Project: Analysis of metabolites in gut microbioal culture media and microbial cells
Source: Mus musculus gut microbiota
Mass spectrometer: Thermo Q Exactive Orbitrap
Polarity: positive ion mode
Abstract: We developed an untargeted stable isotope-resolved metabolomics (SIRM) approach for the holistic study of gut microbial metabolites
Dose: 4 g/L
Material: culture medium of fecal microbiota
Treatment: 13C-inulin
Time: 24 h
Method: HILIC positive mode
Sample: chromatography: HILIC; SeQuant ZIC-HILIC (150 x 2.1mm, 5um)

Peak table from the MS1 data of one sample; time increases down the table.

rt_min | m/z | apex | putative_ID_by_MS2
6.75 | 315.0856 | 1.9e7 |
6.75 | 121.0964 | 1.6e7 |
6.75 | 313.0789 | 1.3e7 |
6.77 | 291.1003 | 3.3e7 | C11H19N2O5S+
6.77 | 261.0899 | 2.8e7 | C10H17N2O4S+
6.77 | 176.0916 | 2.4e7 | C7H14NO4+
6.77 | 401.2022 | 2.0e7 | C17H29N4O7+
6.77 | 231.0972 | 1.6e7 |
6.77 | 294.0570 | 1.5e7 |
6.77 | 267.1656 | 1.4e7 |
6.77 | 184.0715 | 9.7e6 | C7H10N3O3+
6.77 | 235.1276 | 9.3e6 |
6.77 | 224.0775 | 9.1e6 |
6.77 | 139.0501 | 8.7e6 |
6.79 | 278.1155 | 8.7e7 |
6.79 | 177.0868 | 9.4e6 |
6.82 | 277.1122 | 1.9e7 |
6.82 | 146.1085 | 1.1e7 |
6.82 | 275.1055 | 1.0e7 |
6.84 | 122.0997 | 1.4e8 |
6.84 | 123.1031 | 4.6e7 |
6.84 | 148.0966 | 1.7e7 | C6H14NO3+
6.84 | 182.0301 | 1.4e7 | C5H12NO2S2+
6.87 | 243.1083 | 1.1e7 |
6.89 | 130.0862 | 1.5e8 | C6H12NO2+
6.89 | 136.1063 | 5.8e7 |
6.91 | 135.1030 | 8.9e6 |
6.94 | 72.0815 | 6.4e8 |
6.94 | 76.0949 | 8.8e7 |
6.94 | 260.1236 | 1.2e7 |
6.96 | 118.0864 | 1.6e9 |
6.96 | 72.0815 | 7.0e8 |
6.96 | 122.0997 | 2.0e8 |
6.96 | 119.0897 | 1.2e8 |
6.96 | 76.0949 | 1.0e8 |
6.96 | 123.1030 | 7.1e7 |
6.96 | 75.0915 | 1.1e7 |
7.01 | 70.0659 | 1.9e7 |
7.03 | 72.0815 | 5.2e8 |
7.06 | 72.0815 | 4.2e8 |
7.06 | 132.1019 | 2.1e7 | C6H14NO2+
7.08 | 121.0874 | 2.8e7 |
7.10 | 132.0655 | 1.0e7 |
7.17 | 119.0897 | 1.1e7 |
7.17 | 120.0841 | 9.3e6 |
7.20 | 116.0708 | 8.5e8 | C5H10NO2+
7.20 | 121.0875 | 4.3e7 |
7.20 | 119.0807 | 1.6e7 |
7.22 | 70.0659 | 5.1e7 |
7.22 | 119.0807 | 1.6e7 |
7.27 | 117.0742 | 4.4e7 |
7.27 | 173.0919 | 9.3e6 |
7.41 | 158.0923 | 2.1e8 | C6H12N3O2+
7.44 | 164.1125 | 1.3e7 |
7.44 | 146.1175 | 1.0e7 |
7.48 | 182.0919 | 2.2e7 | C8H12N3O2+
7.48 | 143.0815 | 1.3e7 |
7.51 | 123.0442 | 1.9e7 |
7.51 | 72.0815 | 1.6e7 |
7.51 | 119.0493 | 9.7e6 |
7.58 | 249.1368 | 1.8e8 |
7.58 | 248.1335 | 4.1e7 |
7.58 | 246.1268 | 2.1e7 |
7.60 | 182.0811 | 5.5e8 |
7.60 | 165.0546 | 1.3e8 |
7.60 | 136.0757 | 7.3e7 | C8H10NO+
7.60 | 190.1078 | 4.0e7 |
7.60 | 191.1112 | 3.6e7 |
7.60 | 119.0493 | 2.0e7 |
7.60 | 147.0440 | 1.7e7 |
7.60 | 253.1501 | 1.6e7 |
7.60 | 268.1134 | 8.6e6 |
7.63 | 123.0442 | 3.5e7 |
7.63 | 148.0967 | 2.6e7 |
7.63 | 189.1045 | 9.5e6 |
7.65 | 132.1019 | 2.8e7 | C6H14NO2+
7.65 | 141.0658 | 1.4e7 | C6H9N2O2+
7.67 | 280.0407 | 1.9e8 |
7.67 | 148.0337 | 6.0e7 |
7.67 | 146.1175 | 3.2e7 |
7.67 | 160.1331 | 2.5e7 |
7.67 | 277.0308 | 2.4e7 |
7.67 | 144.1024 | 1.4e7 |
7.70 | 278.1157 | 2.8e8 |
7.70 | 277.1123 | 6.7e7 |
7.70 | 279.0374 | 4.4e7 |
7.70 | 146.1086 | 4.1e7 |
7.70 | 275.1056 | 3.3e7 | C11H19N2O4S+
7.70 | 283.1324 | 1.1e7 |
7.75 | 146.1175 | 3.6e7 |
7.77 | 148.0967 | 3.9e7 |
7.77 | 180.0688 | 1.0e7 |
7.77 | 134.0812 | 9.1e6 |
7.79 | 191.1299 | 1.5e7 |
7.84 | 106.0776 | 3.2e7 |
7.84 | 107.0810 | 1.8e7 |
7.91 | 260.1237 | 4.1e7 |
7.91 | 214.1184 | 1.1e7 |
7.94 | 106.0776 | 7.8e7 |
7.94 | 228.0719 | 1.1e7 |
7.96 | 104.0710 | 9.0e7 |
7.96 | 265.0945 | 1.4e7 |
7.96 | 264.0910 | 1.4e7 |
7.98 | 133.0608 | 1.3e7 |
7.98 | 115.0504 | 1.0e7 |
8.01 | 166.0532 | 7.8e7 | Methionine sulfoxide, C5H11NO3S [M+H]+
8.01 | 284.0075 | 3.3e7 |
8.01 | 369.1999 | 3.0e7 |
8.03 | 118.0864 | 5.3e7 |
8.03 | 132.1019 | 3.8e7 | C6H14NO2+
8.03 | 86.0970 | 1.4e7 |
8.03 | 216.0977 | 1.1e7 |
8.05 | 107.0810 | 5.7e7 |
8.05 | 259.0744 | 5.1e7 | C10H15N2O4S+
8.05 | 192.0865 | 1.5e7 | C7H14NO5+
8.08 | 106.0776 | 1.0e8 |
8.08 | 177.1143 | 9.5e7 |
8.08 | 175.1076 | 3.2e7 |
8.08 | 60.0727 | 2.1e7 |
8.08 | 105.0743 | 1.8e7 |
8.08 | 61.0761 | 1.1e7 |
8.08 | 176.1110 | 8.4e6 |
8.10 | 299.0635 | 1.5e7 |
8.10 | 108.0843 | 9.7e6 |
8.13 | 391.1273 | 1.6e7 |
8.20 | 250.0844 | 1.7e7 |
8.20 | 278.0252 | 1.4e7 |
8.20 | 252.0912 | 8.5e6 |
8.22 | 340.1245 | 4.5e7 |
8.22 | 181.0606 | 2.6e7 |
8.22 | 244.1289 | 2.5e7 |
8.22 | 211.0199 | 9.6e6 |
8.24 | 263.0693 | 2.8e8 | C9H15N2O5S+
8.24 | 318.1290 | 8.8e6 |
8.27 | 173.0556 | 1.3e7 |
8.27 | 145.0607 | 9.1e6 |
8.29 | 212.0949 | 7.3e7 | C7H18NO4S+
8.29 | 160.0062 | 2.3e7 |
8.29 | 221.1121 | 1.9e7 |
8.29 | 220.1088 | 1.4e7 |
8.29 | 225.1255 | 1.3e7 |
8.29 | 224.1222 | 9.9e6 |
8.29 | 203.1022 | 9.2e6 |
8.32 | 181.0994 | 1.6e7 |
8.32 | 211.1074 | 8.8e6 |
8.36 | 282.0563 | 1.2e9 |
8.36 | 281.0530 | 2.8e8 |
8.36 | 279.0464 | 1.5e8 |
8.36 | 283.0488 | 1.8e7 |
8.36 | 193.0091 | 1.2e7 |
8.36 | 249.0900 | 9.1e6 |
8.36 | 256.0924 | 8.4e6 |
8.39 | 261.0900 | 8.2e7 | C10H17N2O4S+
8.39 | 243.0795 | 3.5e7 | C10H15N2O3S+
8.39 | 150.0494 | 1.7e7 |
8.39 | 190.0635 | 1.2e7 |
8.43 | 170.0559 | 2.0e7 | C6H8N3O3+
8.43 | 244.0925 | 1.9e7 | C9H14N3O5+
8.43 | 290.1341 | 1.2e7 |
8.46 | 280.0410 | 3.0e8 |
8.46 | 148.0337 | 1.3e8 |
8.46 | 277.0309 | 4.2e7 |
8.46 | 380.1115 | 3.4e7 |
8.46 | 133.0148 | 1.8e7 |
8.46 | 176.0916 | 1.5e7 | C7H14NO4+
8.46 | 147.0303 | 8.5e6 |
8.48 | 279.0378 | 7.0e7 |
8.48 | 217.0816 | 8.6e6 | C8H13N2O5+
8.51 | 166.0532 | 1.8e8 | Methionine sulfoxide, C5H11NO3S [M+H]+
8.51 | 190.1072 | 3.3e7 | C8H16NO4+
8.51 | 340.1245 | 2.8e7 |
8.53 | 198.0872 | 2.3e7 | C8H12N3O3+
8.53 | 179.0927 | 1.9e7 |
8.53 | 149.0266 | 1.3e7 |
8.53 | 178.0894 | 1.3e7 |
8.53 | 234.1086 | 9.7e6 |
8.53 | 180.0961 | 8.6e6 |
8.55 | 301.0509 | 3.4e7 |
8.55 | 267.0818 | 2.8e7 |
8.55 | 293.0796 | 2.1e7 |
8.55 | 270.0461 | 1.8e7 |
8.55 | 272.0528 | 1.5e7 |
8.55 | 298.0408 | 1.4e7 |
8.55 | 259.0860 | 9.9e6 |
8.55 | 195.0425 | 8.7e6 |
8.58 | 289.0483 | 4.6e7 |
8.58 | 199.0824 | 2.6e7 |
8.58 | 212.1132 | 2.5e7 |
8.58 | 233.0588 | 1.6e7 |
8.60 | 282.1468 | 2.9e8 |
8.60 | 281.1435 | 2.3e8 |
8.60 | 283.1501 | 2.2e8 |
8.60 | 280.1401 | 2.2e8 |
8.60 | 279.1368 | 1.5e8 |
8.60 | 292.1513 | 1.3e8 |
8.60 | 263.0693 | 9.1e7 | C9H15N2O5S+
8.60 | 284.1534 | 7.7e7 |
8.60 | 278.1335 | 6.1e7 |
8.60 | 277.1302 | 5.8e7 |
8.60 | 274.1409 | 4.1e7 |
8.60 | 291.1480 | 2.5e7 |
8.60 | 262.1296 | 2.2e7 |
8.60 | 270.0372 | 1.9e7 |
8.60 | 261.1263 | 1.5e7 |
8.60 | 268.0304 | 1.4e7 |
8.60 | 163.0534 | 1.1e7 | C5H11N2O2S+
8.60 | 273.1376 | 8.4e6 |
8.62 | 275.0692 | 4.9e7 |
8.62 | 257.9919 | 4.8e7 | C6H12NO4S3+
8.62 | 299.0183 | 3.6e7 | C8H15N2O4S3+
8.62 | 264.1363 | 2.7e7 |
8.62 | 263.1330 | 2.2e7 |
8.62 | 265.1397 | 1.9e7 |
8.62 | 247.1286 | 1.0e7 | C10H19N2O5+
8.62 | 275.1234 | 9.7e6 |
8.62 | 240.0356 | 9.1e6 |
8.65 | 132.1019 | 2.1e7 | C6H14NO2+
8.65 | 141.0658 | 1.6e7 |
8.65 | 235.1189 | 1.5e7 |
8.65 | 185.0920 | 9.8e6 |
8.65 | 86.0970 | 8.4e6 |
8.67 | 238.1232 | 6.8e7 |
8.67 | 320.0906 | 4.1e7 |
8.67 | 233.1064 | 3.0e7 |
8.67 | 278.0252 | 1.3e7 |
8.67 | 76.0400 | 9.1e6 |
8.70 | 220.0636 | 1.4e8 | C8H14NO4S+
8.70 | 226.0200 | 7.4e7 | C6H12NO4S2+
8.70 | 147.0222 | 4.0e7 | C4H7N2O2S+
8.70 | 230.0956 | 2.5e7 |
8.70 | 129.0659 | 1.5e7 |
8.70 | 347.2015 | 1.4e7 |
8.70 | 225.0804 | 9.2e6 |
8.72 | 249.0536 | 2.1e8 | C8H13N2O5S+
8.72 | 355.1969 | 1.1e8 |
8.72 | 348.2049 | 4.8e7 |
8.72 | 146.0270 | 3.9e7 | C5H8NO2S+
8.72 | 350.2115 | 3.2e7 |
8.72 | 307.1703 | 3.0e7 |
8.72 | 380.1115 | 1.6e7 |
8.72 | 356.1446 | 1.2e7 |
8.72 | 228.0356 | 1.1e7 |
8.72 | 192.9987 | 8.4e6 |
8.74 | 320.1449 | 1.2e8 |
8.74 | 230.1133 | 5.4e7 |
8.74 | 316.1901 | 3.9e7 |
8.74 | 244.0925 | 1.5e7 |
8.74 | 133.0608 | 1.2e7 |
8.74 | 148.0603 | 1.1e7 |
8.74 | 315.1867 | 1.0e7 |
8.74 | 134.0811 | 8.9e6 |
8.77 | 316.0619 | 8.4e7 |
8.77 | 309.1188 | 3.6e7 |
8.77 | 330.1692 | 3.4e7 |
8.77 | 313.0517 | 3.3e7 |
8.77 | 178.0709 | 2.6e7 | C6H12NO5+
8.77 | 315.0583 | 2.0e7 |
8.77 | 205.1182 | 1.5e7 | C8H17N2O4+
8.77 | 305.0797 | 1.2e7 |
8.77 | 367.0985 | 9.6e6 |
8.77 | 187.1076 | 8.6e6 |
8.77 | 219.0967 | 8.5e6 |
8.79 | 259.1285 | 3.4e8 |
8.79 | 263.0150 | 2.8e7 |
8.79 | 267.0818 | 2.5e7 |
8.79 | 305.1710 | 1.3e7 |
8.79 | 197.0919 | 1.1e7 |
8.79 | 320.1278 | 1.0e7 |
8.81 | 168.0767 | 1.5e8 |
8.81 | 285.0479 | 4.6e7 |
8.81 | 283.0412 | 4.0e7 |
8.81 | 187.0712 | 2.0e7 | C7H11N2O4+
8.81 | 221.0589 | 1.2e7 |
8.81 | 213.1232 | 1.2e7 |
8.81 | 90.0554 | 1.0e7 |
8.81 | 366.0960 | 9.4e6 |
8.84 | 232.1927 | 6.3e7 |
8.84 | 279.0641 | 5.6e7 | C9H15N2O6S+
8.84 | 234.1994 | 4.1e7 |
8.84 | 230.1860 | 3.9e7 |
8.84 | 120.0657 | 2.6e7 |
8.84 | 276.1565 | 1.4e7 |
8.84 | 245.1427 | 1.3e7 |
8.84 | 162.0760 | 1.1e7 |
8.84 | 218.0934 | 9.8e6 |
8.86 | 320.1655 | 1.5e9 |
8.86 | 319.1623 | 3.2e8 |
8.86 | 302.1551 | 1.2e8 |
8.86 | 286.1602 | 7.2e7 |
8.86 | 243.1271 | 5.0e7 |
8.86 | 261.1377 | 4.8e7 |
8.86 | 284.1446 | 3.8e7 |
8.86 | 232.1111 | 3.8e7 |
8.86 | 318.1590 | 3.0e7 |
8.86 | 301.1517 | 2.7e7 |
8.86 | 254.0767 | 2.3e7 |
8.86 | 285.1568 | 1.7e7 |
8.86 | 318.1500 | 1.7e7 |
8.86 | 373.2103 | 1.2e7 |
8.86 | 321.1618 | 1.0e7 |
8.86 | 242.1237 | 1.0e7 |
8.86 | 265.0307 | 9.3e6 | C8H13N2O4S2+
8.86 | 283.1411 | 9.2e6 |
8.89 | 208.0547 | 9.0e7 |
8.89 | 210.0614 | 7.3e7 |
8.89 | 209.0580 | 6.7e7 |
8.89 | 206.0480 | 5.6e7 | C7H12NO4S+
8.89 | 211.1292 | 5.0e7 |
8.89 | 173.1648 | 9.9e6 | C9H21N2O+
8.91 | 136.9725 | 1.1e7 |
8.93 | 226.0199 | 7.4e8 |
8.93 | 192.0323 | 1.6e8 |
8.93 | 92.0621 | 3.0e7 |
8.93 | 208.9936 | 1.7e7 |
8.93 | 208.0095 | 1.3e7 |
8.93 | 180.0146 | 1.1e7 |
8.93 | 122.0965 | 8.6e6 | C8H12N+
8.96 | 156.0767 | 5.5e8 | C6H9N3O2 [M+H]+
8.96 | 90.0555 | 2.0e8 |
8.96 | 110.0715 | 5.4e7 |
8.96 | 162.0968 | 1.2e7 |
8.98 | 305.1466 | 5.8e7 |
8.98 | 287.1360 | 1.3e7 |
8.98 | 304.1432 | 1.1e7 |
9.05 | 90.0555 | 4.4e8 |
9.05 | 92.0621 | 2.3e8 |
9.05 | 93.0655 | 8.1e7 |
9.10 | 139.0979 | 4.5e7 |
9.10 | 91.0588 | 4.4e7 |
9.12 | 129.0659 | 1.0e8 | C5H9N2O2+
9.12 | 134.0825 | 4.0e7 |
9.15 | 276.1565 | 2.9e7 |
9.17 | 212.0044 | 1.9e7 | C5H10NO4S2+
9.17 | 229.1293 | 9.4e6 | C9H17N4O3+
9.22 | 273.0027 | 3.2e7 | C6H13N2O4S3+
9.22 | 260.9995 | 2.5e7 |
9.22 | 190.0709 | 9.2e6 | C7H12NO5+
9.24 | 120.0657 | 3.6e7 |
9.24 | 122.0724 | 3.3e7 |
9.24 | 123.0757 | 3.3e7 |
9.27 | 269.0256 | 2.8e7 | C7H13N2O5S2+
9.29 | 548.2012 | 3.4e7 |
9.29 | 148.0967 | 2.3e7 |
9.29 | 130.0499 | 1.8e7 |
9.29 | 147.0763 | 1.0e7 |
9.31 | 101.0601 | 4.4e7 | C5H9O2+
9.34 | 259.1025 | 2.7e7 |
9.34 | 258.0991 | 2.3e7 |
9.36 | 100.0761 | 5.7e7 |
9.36 | 148.0603 | 2.8e7 | C5H9NO4 [M+H]+
9.36 | 175.0712 | 2.1e7 |
9.39 | 123.1031 | 2.8e7 |
9.39 | 242.0147 | 2.4e7 |
9.41 | 151.1091 | 1.7e7 |
9.43 | 101.0600 | 1.3e8 | C5H9O2+
9.43 | 146.0923 | 2.2e7 |
9.48 | 106.0767 | 9.4e6 |
9.50 | 100.0761 | 1.3e8 |
9.53 | 537.2214 | 6.2e7 |
9.55 | 420.1425 | 7.9e7 | C16H26N3O8S+
9.55 | 122.0997 | 1.1e7 |
9.58 | 105.0928 | 1.1e7 |
9.60 | 101.0601 | 3.4e8 | C5H9O2+
9.60 | 108.0843 | 1.4e7 |
9.60 | 104.0710 | 9.8e6 |
9.62 | 276.1564 | 5.2e7 |
9.62 | 118.0819 | 1.6e7 |
9.62 | 118.0827 | 1.2e7 |
9.62 | 275.1530 | 9.6e6 |
9.69 | 122.0997 | 1.7e7 |
9.72 | 118.0864 | 2.5e9 |
9.72 | 119.0896 | 1.5e8 |
9.72 | 123.1030 | 1.2e8 |
9.72 | 106.0768 | 2.2e7 |
9.72 | 105.0928 | 1.7e7 |
9.74 | 101.0600 | 4.2e8 | C5H9O2+
9.74 | 100.0761 | 3.3e8 |
9.74 | 399.2172 | 4.0e7 |
9.74 | 396.2072 | 2.4e7 |
9.74 | 279.1285 | 1.6e7 |
9.77 | 398.2139 | 4.6e7 |
9.77 | 281.1352 | 2.7e7 |
9.77 | 397.2105 | 2.5e7 |
9.77 | 282.1386 | 2.3e7 |
9.77 | 395.2039 | 1.6e7 |
9.77 | 280.1319 | 1.4e7 |
9.77 | 278.1252 | 1.0e7 |
9.79 | 118.0898 | 1.6e7 |
9.84 | 192.0322 | 5.2e7 | C6H10NO4S+
9.84 | 146.0269 | 1.2e7 | C5H8NO2S+
9.86 | 101.0794 | 1.4e7 |
9.88 | 412.1950 | 2.5e7 |
9.91 | 410.1882 | 3.5e7 | C20H26F2N3O4+
9.91 | 148.1331 | 1.1e7 |
9.96 | 119.0899 | 1.8e7 |
9.96 | 302.1550 | 1.4e7 |
10.00 | 118.0616 | 9.0e6 |
10.05 | 148.1331 | 2.1e7 |
10.05 | 163.1625 | 2.0e7 |
10.05 | 176.1029 | 1.2e7 | Citrulline, C6H13N3O3 [M+H]+
